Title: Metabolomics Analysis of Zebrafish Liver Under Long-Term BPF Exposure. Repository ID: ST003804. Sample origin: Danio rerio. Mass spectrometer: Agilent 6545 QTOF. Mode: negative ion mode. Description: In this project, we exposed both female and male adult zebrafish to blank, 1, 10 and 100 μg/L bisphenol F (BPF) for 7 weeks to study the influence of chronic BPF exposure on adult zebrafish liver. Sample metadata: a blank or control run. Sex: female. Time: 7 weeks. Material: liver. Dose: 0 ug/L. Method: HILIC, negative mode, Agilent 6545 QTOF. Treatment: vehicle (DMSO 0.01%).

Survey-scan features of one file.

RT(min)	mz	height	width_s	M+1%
4.69	187.074	3.0e3	5	-
4.69	170.998	9.5e2	64	-
4.69	377.048	7.0e2	5	-
4.69	215.057	5.2e2	10	-
4.69	87.046	5.0e2	96	-
4.69	159.078	4.9e2	5	-
4.70	336.899	1.6e3	7	-
4.70	202.121	1.0e3	9	-
4.70	173.010	5.6e2	6	-
4.70	102.057	5.2e2	6	-
4.70	414.877	4.8e2	5	-
4.77	270.947	4.8e3	9	-
4.77	140.920	1.2e3	7	-
4.77	142.918	1.2e3	7	-
4.77	255.883	7.0e2	8	-
4.77	253.884	6.7e2	8	-
4.79	80.918	1.5e4	8	-
4.79	78.920	1.2e4	8	-
4.79	252.885	7.0e3	8	-
4.79	254.883	7.0e3	8	-
4.79	272.945	4.5e3	9	-
4.79	332.860	1.3e3	8	-
4.79	330.862	1.3e3	8	-
4.85	337.045	6.5e2	7	-
4.87	366.105	1.1e3	8	-
4.87	414.877	5.8e2	8	-
4.87	155.002	5.6e2	5	-
4.89	474.843	6.4e2	7	-
4.89	396.866	5.6e2	8	-
4.90	290.038	1.4e3	6	-
4.90	135.947	8.2e2	6	-
4.90	326.962	6.8e2	7	-
4.90	310.903	5.0e2	8	-
4.92	172.959	5.3e3	10	-
4.92	152.997	1.8e3	6	-
4.92	173.959	5.1e2	13	-
4.92	88.989	4.8e2	16	-
4.94	116.073	6.3e3	7	7
4.94	211.029	1.3e3	8	-
4.94	154.949	8.8e2	10	-
4.97	375.113	7.2e2	10	-
4.97	105.020	4.8e2	8	-
5.00	114.057	5.7e3	9	6
5.00	171.068	1.8e3	8	-
5.00	282.086	1.3e3	9	-
5.00	173.057	1.0e3	9	-
5.00	123.903	6.1e2	22	-
5.00	125.901	5.0e2	20	-
5.02	226.013	4.7e2	12	-
5.04	318.062	5.9e2	6	-
5.05	195.812	2.2e3	6	-
5.07	96.971	1.5e4	8	-
5.07	98.968	4.2e3	8	-
5.07	197.809	2.7e3	8	-
5.07	199.806	1.6e3	7	-
5.07	134.867	7.3e2	9	-
5.07	132.869	7.2e2	9	-
5.07	134.896	6.8e2	8	-
5.07	208.987	4.9e2	11	-
5.09	226.998	8.3e3	15	7
5.09	210.933	4.6e3	14	-
5.09	138.024	1.6e3	9	-
5.09	212.025	1.2e3	8	-
5.09	212.068	1.1e3	7	-
5.09	130.958	8.5e2	12	-
5.09	246.058	6.9e2	10	-
5.09	112.989	6.2e2	46	-
5.09	311.989	5.5e2	5	-
5.09	111.010	5.0e2	47	-
5.09	312.909	4.8e2	10	-
5.10	179.057	1.5e3	11	-
5.10	286.913	1.2e3	15	-
5.10	255.823	8.5e2	7	-
5.10	257.820	8.4e2	7	-
5.12	209.936	1.1e3	12	-
5.12	149.047	9.4e2	10	-
5.12	288.910	6.7e2	12	-
5.12	330.920	5.1e2	8	-
5.14	208.936	1.1e4	14	-
5.14	346.872	5.8e2	15	-
5.14	211.932	4.9e2	10	-
5.15	292.087	6.8e2	16	-
5.19	194.907	1.6e3	50	-
5.22	135.031	4.2e3	9	-
5.24	191.021	3.9e3	35	9
5.24	171.042	4.9e2	20	-
5.25	129.020	2.2e3	32	-
5.25	152.003	6.1e2	12	-
5.25	390.982	5.9e2	13	-
5.27	336.899	1.6e3	21	-
5.27	220.083	7.8e2	10	-
5.27	414.877	6.0e2	14	-
5.27	236.060	5.1e2	6	-
5.28	337.906	1.3e3	64	-
5.28	96.979	7.5e2	100	-
5.28	474.843	5.8e2	16	-
5.30	310.097	1.5e3	8	-
5.30	310.903	7.1e2	23	-
5.30	132.031	6.8e2	9	-
5.30	292.892	5.5e2	20	-
5.32	173.959	7.8e2	25	-
5.33	187.099	1.1e3	8	-
5.33	305.013	1.0e3	7	-
5.33	131.047	7.4e2	8	-
5.33	339.904	5.3e2	68	-
5.35	88.042	6.9e2	7	-
5.35	173.057	5.9e2	8	-
5.37	212.061	8.0e2	9	-
5.37	135.946	6.9e2	24	-
5.38	354.032	1.9e3	9	22
5.38	180.068	1.8e3	8	-
5.40	173.010	3.1e3	28	-
5.40	232.926	1.3e3	29	-
5.40	189.005	9.4e2	52	-
5.42	174.957	5.6e2	24	-
5.45	172.959	6.8e3	24	-
5.45	215.057	7.2e2	29	-
5.47	165.042	6.1e3	8	-
5.47	154.949	1.2e3	25	-
5.48	127.052	2.3e3	7	-
5.48	301.017	1.1e3	9	-
5.50	184.062	5.9e2	70	-
5.52	167.015	8.4e2	7	-
5.53	102.057	2.0e3	9	-
5.53	308.996	1.3e3	7	-
5.53	366.106	1.3e3	11	-
5.53	239.005	1.1e3	7	-
5.53	316.982	1.1e3	7	-
5.53	211.003	8.3e2	10	-
5.55	135.031	1.6e4	8	4
5.55	334.992	1.1e3	7	-
5.55	327.058	7.2e2	8	-
5.58	117.021	4.7e2	61	-
5.60	315.094	6.0e2	7	-
5.62	167.022	8.8e3	6	6
5.62	361.008	2.2e3	7	-
5.62	154.019	1.4e3	7	-
5.62	185.014	1.0e3	7	-
5.62	335.050	6.1e2	5	-
5.62	278.071	5.7e2	10	-
5.62	360.012	4.9e2	15	-
5.63	215.034	2.0e3	6	-
5.63	367.106	1.9e3	6	-
5.63	359.120	1.2e3	7	-
5.63	347.085	6.0e2	4	-
5.68	390.110	1.2e3	11	-
5.68	487.094	7.9e2	14	-
5.70	391.106	6.0e3	11	14
5.70	383.120	4.6e3	11	15
5.72	203.058	4.0e5	10	5
5.72	104.000	8.2e3	47	-
5.72	185.046	5.6e2	11	-
5.73	415.106	1.1e4	8	16
5.73	414.110	2.5e3	8	-
5.73	407.120	1.3e3	8	-
5.73	307.030	8.1e2	13	-
5.75	395.084	4.7e3	14	-
5.75	99.010	3.2e3	14	-
5.75	171.031	2.1e3	11	-
5.78	377.022	6.0e2	13	-
5.80	396.087	7.3e2	14	-
5.80	402.022	6.5e2	14	-
5.82	403.019	2.4e3	16	19
5.82	385.008	1.0e3	15	-
5.83	210.045	5.7e2	8	-
5.83	165.020	5.6e2	14	-
5.87	245.044	8.7e3	7	8
5.88	172.959	2.3e3	15	-
5.88	784.150	1.3e3	9	31
5.88	174.042	8.5e2	15	-
5.88	248.060	5.9e2	6	-
5.92	89.026	1.2e4	10	-
5.92	361.008	3.8e3	9	18
5.92	161.047	2.9e3	11	-
5.92	101.025	2.5e3	12	-
5.92	143.036	1.9e3	11	-
5.92	194.907	9.2e2	18	-
5.92	360.012	7.9e2	9	-
5.92	438.985	5.6e2	6	-
5.92	353.073	5.5e2	10	-
5.92	149.047	5.0e2	24	-
5.93	179.057	1.7e4	10	6
5.93	119.037	5.5e3	14	5
5.93	359.120	4.5e3	8	13
5.93	367.106	3.3e3	9	15
5.93	71.015	3.1e3	12	-
5.93	113.025	2.8e3	14	-
5.93	215.034	2.7e3	11	-
5.93	226.998	1.7e3	10	-
5.93	547.170	1.3e3	7	-
5.93	209.031	1.3e3	20	-
5.93	283.031	1.2e3	9	-
5.93	217.031	9.1e2	13	-
5.93	366.110	7.9e2	9	-
5.93	131.036	7.8e2	14	-
5.93	116.930	7.7e2	53	-
5.93	228.995	5.8e2	9	-
5.93	111.010	5.0e2	23	-
5.95	85.030	6.5e2	21	-
5.95	225.063	5.6e2	9	-
